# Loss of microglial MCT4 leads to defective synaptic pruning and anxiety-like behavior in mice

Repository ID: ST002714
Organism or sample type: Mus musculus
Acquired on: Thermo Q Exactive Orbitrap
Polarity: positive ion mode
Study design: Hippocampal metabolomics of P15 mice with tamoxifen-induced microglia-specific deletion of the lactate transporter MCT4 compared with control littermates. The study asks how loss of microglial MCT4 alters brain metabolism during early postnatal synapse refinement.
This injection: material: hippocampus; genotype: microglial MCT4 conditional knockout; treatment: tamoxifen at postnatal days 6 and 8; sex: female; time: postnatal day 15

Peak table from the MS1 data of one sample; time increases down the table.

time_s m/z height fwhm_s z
257 127.972 3.3e4 8 -
257 110.017 1.9e5 5 -
257 235.960 3.8e4 2 -
258 111.023 9.8e4 3 -
258 182.977 8.4e4 8 -
258 132.004 3.5e4 3 -
258 186.987 3.3e4 2 -
259 183.986 9.8e4 5 -
259 110.025 7.8e4 8 -
259 104.532 4.2e4 2 -
259 142.978 3.8e4 4 -
259 171.138 3.0e4 4 -
260 115.964 3.1e5 6 -
260 110.024 1.5e5 9 -
260 199.992 8.9e4 3 -
260 253.910 8.9e4 13 -
260 111.024 7.3e4 7 -
260 225.915 4.4e4 22 -
260 183.138 3.6e4 9 -
260 282.905 4.4e4 9 -
260 144.066 3.6e4 12 -
260 99.514 4.1e4 4 -
260 234.944 3.7e4 3 -
260 227.128 3.3e4 3 -
261 148.954 2.7e4 4 -
261 174.977 6.3e4 39 -
261 127.112 3.7e4 2 -
261 199.001 3.8e4 8 -
262 90.008 1.7e5 2 -
262 132.987 3.9e4 16 -
262 168.010 3.8e4 4 -
262 182.977 7.4e4 5 -
262 111.537 4.1e4 7 -
262 157.029 4.1e4 5 -
262 153.033 3.7e4 1 -
262 165.995 3.3e4 3 -
262 315.880 3.1e4 3 -
262 98.995 3.0e4 9 -
262 225.996 3.7e4 4 -
263 110.017 1.2e5 6 -
263 154.984 1.0e5 6 -
263 85.076 1.0e5 5 -
263 116.107 3.4e4 17 -
264 98.515 7.5e4 8 -
264 87.055 4.0e4 27 -
264 391.284 3.9e4 5 -
264 185.154 3.6e4 5 -
265 182.978 6.9e4 8 -
265 112.520 4.7e4 2 -
265 125.972 4.4e4 4 -
265 98.071 3.6e4 4 -
265 184.990 3.1e4 3 -
265 188.979 2.9e4 2 -
265 273.955 2.5e4 3 -
265 90.009 1.4e5 6 -
265 119.001 4.7e4 36 -
265 275.889 4.7e4 13 -
265 142.967 3.5e4 3 -
265 167.020 3.0e4 2 -
265 182.996 2.9e4 4 -
265 122.097 2.8e4 5 -
265 217.957 2.7e4 2 -
265 115.964 2.8e5 3 -
265 172.997 5.4e4 6 -
266 263.899 4.9e4 36 -
266 108.537 3.4e4 2 -
266 142.991 3.4e4 11 -
266 182.977 7.1e4 6 -
266 237.955 4.7e4 8 -
266 388.844 4.2e4 7 -
266 209.154 3.6e4 10 -
266 350.893 3.2e4 5 -
266 137.000 3.0e4 6 -
267 100.513 5.8e4 17 -
267 160.966 3.9e4 22 -
267 112.520 3.7e4 4 -
267 111.055 3.0e4 6 -
267 89.071 2.5e4 2 -
267 104.107 3.2e4 3 -
267 138.986 2.7e4 4 -
268 183.986 1.1e5 9 -
268 130.050 3.1e4 13 -
269 80.948 2.4e4 7 -
269 115.964 2.6e5 5 -
269 182.977 8.0e4 10 -
269 236.957 4.3e4 3 -
269 138.055 3.5e4 5 -
269 230.983 3.1e4 4 -
269 70.065 3.0e4 5 -
269 193.122 3.0e4 4 -
269 171.138 2.8e4 2 -
269 112.510 2.8e4 5 -
269 391.284 3.3e4 16 -
269 125.973 3.1e4 4 -
269 167.006 2.8e4 2 -
269 154.942 2.5e4 3 -
270 158.955 2.7e4 5 -
270 141.965 3.6e4 4 -
271 125.003 3.9e4 10 -
271 138.991 3.9e4 5 -
271 265.903 3.8e4 7 -
271 190.003 3.3e4 3 -
271 109.515 3.0e4 3 -
271 119.037 3.7e4 3 -
272 83.086 3.4e4 27 -
272 141.965 3.1e4 2 -
272 115.050 2.8e4 3 -
272 148.954 2.6e4 3 -
272 129.066 2.5e4 3 -
272 145.086 2.8e4 3 -
272 186.987 2.6e4 2 -
272 135.117 2.4e4 6 -
273 227.128 3.9e4 15 -
273 172.997 3.4e4 7 -
273 154.999 3.3e4 8 -
273 110.017 5.5e4 3 -
273 97.029 4.4e4 31 -
273 89.071 4.3e4 3 -
273 72.045 3.9e4 36 -
273 98.071 3.1e4 7 -
274 115.964 2.3e5 12 -
274 199.001 4.5e4 6 -
274 187.134 3.4e4 11 -
274 83.022 2.9e4 4 -
274 225.132 2.7e4 6 -
274 131.968 2.2e4 4 -
274 90.009 8.5e4 4 -
274 101.509 4.7e4 41 -
274 141.964 4.1e4 4 -
274 131.970 3.7e4 3 -
274 131.979 3.5e4 11 -
274 125.973 3.4e4 5 -
274 197.118 3.3e4 3 -
274 217.957 3.1e4 3 -
274 237.908 3.0e4 6 -
274 124.051 2.9e4 4 -
274 173.079 2.8e4 3 -
274 236.957 2.7e4 6 -
274 230.983 2.4e4 2 -
274 125.964 3.5e4 9 -
274 69.070 2.8e4 7 -
274 113.007 2.6e4 5 -
274 119.086 2.5e4 4 -
274 106.963 2.5e4 2 -
275 209.154 3.2e4 3 -
275 264.873 2.9e4 3 -
275 132.004 2.8e4 2 -
275 197.154 3.5e4 16 -
275 171.138 3.1e4 4 -
275 138.055 3.0e4 12 -
275 123.044 2.8e4 2 -
276 130.978 2.4e4 3 -
276 142.027 2.6e4 3 -
277 143.963 2.8e4 5 -
277 67.510 3.1e4 7 -
277 90.020 3.0e4 12 -
277 144.066 3.0e4 5 -
277 112.520 2.6e4 2 -
278 113.960 9.5e4 7 -
278 154.984 7.3e4 3 -
278 130.509 4.4e4 11 -
278 87.092 4.3e4 15 -
278 163.965 3.9e4 6 -
278 127.972 3.6e4 5 -
278 434.852 3.5e4 14 -
278 183.982 3.5e4 6 -
278 212.001 3.5e4 13 -
278 302.897 3.4e4 4 -
278 145.990 3.4e4 7 -
278 286.855 3.4e4 7 -
278 126.028 3.3e4 6 -
278 326.920 3.2e4 5 -
278 232.962 3.2e4 3 -
278 404.816 3.0e4 6 -
278 209.079 2.8e4 2 -
278 237.955 2.8e4 6 -
278 204.919 2.4e4 3 -
278 109.516 3.6e4 4 -
278 88.953 3.4e4 16 -
278 154.942 3.3e4 10 -
278 290.887 3.3e4 5 -
278 124.040 6.6e4 10 -
278 85.029 4.2e4 34 -
278 136.076 4.1e4 31 -
278 106.992 3.6e4 19 -
278 131.997 3.4e4 10 -
278 110.009 2.9e4 18 -
278 69.070 2.4e4 2 -
279 148.061 3.5e4 13 -
279 129.066 2.9e4 4 -
279 275.889 2.7e4 2 -
279 182.977 8.1e4 8 -
279 195.100 3.9e4 14 -
279 138.986 3.8e4 6 -
279 211.169 3.4e4 16 -
279 133.927 3.2e4 2 -
279 234.170 3.0e4 3 -
279 212.945 3.0e4 6 -
279 142.991 3.0e4 11 -
279 142.087 2.9e4 7 -
